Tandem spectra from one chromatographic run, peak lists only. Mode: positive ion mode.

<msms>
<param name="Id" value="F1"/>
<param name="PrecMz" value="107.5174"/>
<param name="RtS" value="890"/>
<mz>96.010 95.010 86.008 93.022 104.038 77.002 88.024 87.004 85.946 88.955 90.948</mz>
<intensity>100 82 73 73 39 38 30 27 26 24 14</intensity>
</msms>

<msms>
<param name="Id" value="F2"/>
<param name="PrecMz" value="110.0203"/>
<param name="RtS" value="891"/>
<mz>87.005 96.010 99.015 98.015 97.011 110.020 77.999 86.007 105.014 95.012</mz>
<intensity>100 69 32 9 8 8 7 7 6 5</intensity>
</msms>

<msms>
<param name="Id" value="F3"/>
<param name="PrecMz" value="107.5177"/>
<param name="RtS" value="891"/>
<mz>86.006 96.011 95.001 97.011 87.005 99.138</mz>
<intensity>100 40 22 21 19 15</intensity>
</msms>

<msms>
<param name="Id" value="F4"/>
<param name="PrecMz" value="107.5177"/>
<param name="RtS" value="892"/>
<mz>95.016 86.005 77.004 96.013 93.010 75.012 84.015 78.004 86.991 97.013 99.011</mz>
<intensity>100 64 43 40 37 35 35 34 30 28 21</intensity>
</msms>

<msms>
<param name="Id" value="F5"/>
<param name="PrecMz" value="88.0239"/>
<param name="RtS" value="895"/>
<mz>86.006 86.513</mz>
<intensity>100 46</intensity>
</msms>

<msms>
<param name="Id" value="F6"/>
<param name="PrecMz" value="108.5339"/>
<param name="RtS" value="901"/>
<mz>87.005 99.949 96.010 90.948 97.010 106.016 88.005 97.955 95.014</mz>
<intensity>100 23 22 19 17 8 5 4 4</intensity>
</msms>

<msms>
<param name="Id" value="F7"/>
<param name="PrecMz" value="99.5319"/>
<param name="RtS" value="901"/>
<mz>87.004 96.010 90.948 78.000 98.006 97.953 88.954 97.008 86.914 82.999</mz>
<intensity>100 80 14 11 9 7 7 5 4 4</intensity>
</msms>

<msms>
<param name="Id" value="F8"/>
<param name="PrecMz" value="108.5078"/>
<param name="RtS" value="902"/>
<mz>87.005 96.011 105.016 106.015 98.015 97.010 95.012 99.012 106.962 90.948 77.997 86.008 87.089 99.948</mz>
<intensity>100 59 10 9 8 7 7 7 7 7 6 5 5 5</intensity>
</msms>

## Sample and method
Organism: Mus musculus
MS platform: maXis
This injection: treatment: Streptococcus with PIC; material: cecum
Dataset: CalTech murine model autism study
Keywords: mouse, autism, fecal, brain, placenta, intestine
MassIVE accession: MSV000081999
